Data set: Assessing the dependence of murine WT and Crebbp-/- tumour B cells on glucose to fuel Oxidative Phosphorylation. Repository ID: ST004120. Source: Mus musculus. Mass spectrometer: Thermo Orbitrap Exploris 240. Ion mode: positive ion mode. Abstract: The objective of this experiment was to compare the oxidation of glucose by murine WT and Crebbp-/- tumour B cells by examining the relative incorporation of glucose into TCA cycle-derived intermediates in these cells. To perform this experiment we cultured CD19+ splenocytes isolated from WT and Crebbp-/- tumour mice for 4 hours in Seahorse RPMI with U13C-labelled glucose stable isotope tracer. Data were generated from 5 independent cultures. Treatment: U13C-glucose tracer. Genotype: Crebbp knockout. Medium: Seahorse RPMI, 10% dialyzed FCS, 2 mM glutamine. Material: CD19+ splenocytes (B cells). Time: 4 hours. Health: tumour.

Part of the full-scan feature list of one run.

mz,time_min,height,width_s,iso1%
100.076,0.05,6.0e6,4,-
161.107,0.22,2.3e6,6,-
95.061,0.24,1.4e6,13,-
112.087,0.29,2.0e6,30,-
95.061,0.29,1.3e6,10,-
212.095,0.38,3.2e7,20,-
100.076,0.38,6.0e6,8,-
161.107,0.57,2.3e6,24,-
100.076,0.59,5.5e6,12,-
95.061,0.62,1.4e6,8,-
212.095,0.66,3.3e7,10,-
171.113,0.69,3.4e6,13,-
212.095,0.77,3.4e7,7,-
100.076,0.82,5.6e6,13,-
212.095,0.91,3.4e7,10,-
112.087,0.91,2.0e6,10,-
171.113,0.93,3.6e6,24,-
104.071,0.93,2.0e6,20,-
85.076,0.96,1.6e6,8,-
103.087,0.96,1.2e6,4,-
95.061,1.01,1.4e6,22,-
100.076,1.09,5.5e6,6,-
112.087,1.09,2.0e6,7,-
95.061,1.12,1.3e6,6,-
161.107,1.15,2.4e6,8,-
212.095,1.16,6.2e7,8,-
100.076,1.16,5.6e6,7,-
194.085,1.16,1.7e6,8,-
171.113,1.18,4.6e6,29,-
766.560,1.19,2.3e6,5,44
812.545,1.19,1.9e6,7,51
840.576,1.19,1.4e6,7,53
808.513,1.19,1.1e6,7,54
836.544,1.21,6.3e6,7,53
788.544,1.21,2.6e6,7,50
876.560,1.21,1.4e6,7,50
161.107,1.22,2.3e6,23,-
84.286,1.22,1.1e6,4,-
654.332,1.24,1.8e7,10,35
638.337,1.24,1.0e7,12,35
748.528,1.24,7.3e6,14,48
764.523,1.24,5.3e6,16,50
792.555,1.24,4.2e6,17,50
750.545,1.24,3.9e6,15,55
766.540,1.24,3.1e6,14,49
790.538,1.24,3.1e6,13,54
776.560,1.24,2.5e6,15,54
621.311,1.24,2.3e6,10,39
754.576,1.24,2.1e6,16,47
774.544,1.24,2.0e6,14,55
637.306,1.24,1.8e6,11,45
742.540,1.24,1.7e6,16,-
780.590,1.24,1.7e6,16,45
778.576,1.24,1.5e6,16,51
610.185,1.24,1.1e6,12,49
768.555,1.25,5.7e6,16,52
740.523,1.25,3.2e6,16,52
724.528,1.25,2.0e6,16,41
716.523,1.25,1.8e6,16,47
752.560,1.27,3.4e6,16,43
548.301,1.27,2.9e6,14,44
820.621,1.27,1.7e6,15,52
806.570,1.28,1.6e7,15,49
818.607,1.28,5.0e6,16,59
832.586,1.28,4.4e6,15,56
836.617,1.28,2.9e6,16,57
744.556,1.28,2.3e6,19,-
780.554,1.30,3.6e6,14,55
757.558,1.30,2.1e6,15,-
746.570,1.30,1.8e6,19,-
822.638,1.30,1.5e6,17,66
830.570,1.30,1.4e6,15,53
531.274,1.30,1.3e6,15,-
726.545,1.30,1.1e6,16,-
784.586,1.31,3.3e7,16,48
808.586,1.31,2.4e7,14,50
810.602,1.31,1.9e7,16,54
763.596,1.31,1.0e7,18,-
794.607,1.31,9.5e6,15,49
768.590,1.31,6.3e6,16,-
792.591,1.31,5.3e6,14,51
813.611,1.31,4.1e6,16,43
770.607,1.31,3.4e6,17,48
84.286,1.31,3.4e6,13,-
730.539,1.31,2.9e6,13,43
86.952,1.31,2.3e6,15,-
391.284,1.31,2.0e6,16,-
384.772,1.31,1.9e6,12,53
81.395,1.31,1.6e6,4,-
84.397,1.31,1.6e6,11,-
89.843,1.31,1.2e6,14,-
760.585,1.33,8.4e7,18,-
758.570,1.33,6.9e7,16,47
782.570,1.33,4.6e7,15,46
732.554,1.33,3.3e7,16,47
786.602,1.33,2.9e7,18,47
734.571,1.33,1.3e7,19,-
762.592,1.33,9.8e6,18,-
834.602,1.33,5.8e6,16,47
706.539,1.33,5.5e6,16,40
84.510,1.33,4.0e6,18,-
738.584,1.33,2.3e6,18,26
256.850,1.33,1.7e6,12,-
87.176,1.33,1.7e6,9,-
87.400,1.33,1.5e6,18,13
704.524,1.33,1.2e6,13,39
765.602,1.33,1.2e6,18,-
745.559,1.33,1.1e6,18,-
744.591,1.36,5.5e6,17,47
718.575,1.36,3.1e6,16,44
709.549,1.36,1.9e6,16,40
761.589,1.38,3.9e7,18,-
746.607,1.38,2.0e7,20,44
714.606,1.38,1.6e7,18,45
703.575,1.38,8.5e6,17,-
687.578,1.38,6.6e6,17,-
737.580,1.38,5.8e6,19,-
735.572,1.38,5.1e6,19,36
742.637,1.38,5.1e6,19,41
756.554,1.38,5.1e6,16,-
764.599,1.38,3.9e6,17,-
769.594,1.38,3.2e6,16,-
202.078,1.38,2.8e6,23,-
772.623,1.38,2.6e6,20,49
84.621,1.38,2.0e6,18,-
797.626,1.38,1.6e6,16,30
81.395,1.38,1.5e6,10,-
390.322,1.38,1.5e6,11,20
422.348,1.38,1.5e6,14,-
838.633,1.38,1.4e6,19,-
718.540,1.38,1.4e6,18,-
705.584,1.38,1.1e6,17,-
432.238,1.39,4.3e7,14,27
415.212,1.39,3.9e7,15,25
281.138,1.39,1.5e6,15,-
686.574,1.42,1.4e7,17,-
685.578,1.42,4.2e6,16,-
704.578,1.42,3.9e6,17,-
716.612,1.42,1.9e6,17,19
811.669,1.42,1.8e6,23,49
713.609,1.44,4.0e6,18,-
688.581,1.44,1.4e6,17,22
100.076,1.48,6.0e6,10,-
813.685,1.48,1.6e6,23,-
524.371,1.51,3.2e7,13,28
510.356,1.51,2.1e6,11,33
522.356,1.53,1.9e6,12,31
496.340,1.55,3.6e7,11,26
400.342,1.55,4.6e6,11,23
482.361,1.56,1.2e6,10,33
212.095,1.58,3.4e7,10,-
161.107,1.61,2.3e6,5,-
239.139,1.62,1.9e6,6,14
185.128,1.62,1.4e6,15,11
192.159,1.64,3.0e6,6,10
185.097,1.65,1.9e6,5,-
369.352,1.67,1.3e6,9,31
212.095,1.68,1.3e8,20,8
171.113,1.68,1.2e7,15,9
194.085,1.68,3.2e6,16,8
194.118,1.68,2.4e6,18,-
186.124,1.68,1.4e6,17,11
234.077,1.70,9.5e6,28,8
104.071,1.70,6.3e6,22,5
112.087,1.70,3.7e6,17,6
95.061,1.70,2.6e6,8,6
95.061,1.78,2.5e6,8,-
656.253,1.79,2.1e6,17,-
250.051,1.79,1.1e6,29,11
100.076,1.82,5.1e6,3,-
445.165,1.84,5.4e6,21,13
423.183,1.84,4.6e6,25,15
315.159,1.84,1.5e6,25,-
100.076,1.87,5.3e6,10,-
100.076,1.93,4.9e6,5,-
194.085,1.93,1.8e6,14,-
100.076,2.05,4.9e6,5,-
104.071,2.16,2.4e6,15,-
161.107,2.36,3.2e6,7,-
100.076,2.42,5.8e6,6,-
85.076,2.45,3.7e6,4,-
103.087,2.45,1.2e6,4,-
98.071,2.47,1.6e6,5,-
175.123,2.48,3.4e6,9,14
122.097,2.48,3.3e6,12,9
100.076,2.50,6.3e6,10,-
164.143,2.50,1.6e6,18,-
108.081,2.50,1.4e6,7,7
161.107,2.52,8.9e6,8,12
147.092,2.52,4.2e6,6,9
136.112,2.52,1.8e6,12,9
400.244,2.52,1.7e6,33,22
400.342,2.52,1.6e6,6,28
150.128,2.52,1.5e6,15,12
496.340,2.53,3.2e7,4,28
524.371,2.53,1.9e7,5,28
123.055,2.53,2.1e6,4,-
302.305,2.53,1.7e6,4,-
510.356,2.53,1.6e6,5,30
151.097,2.53,1.6e6,4,-
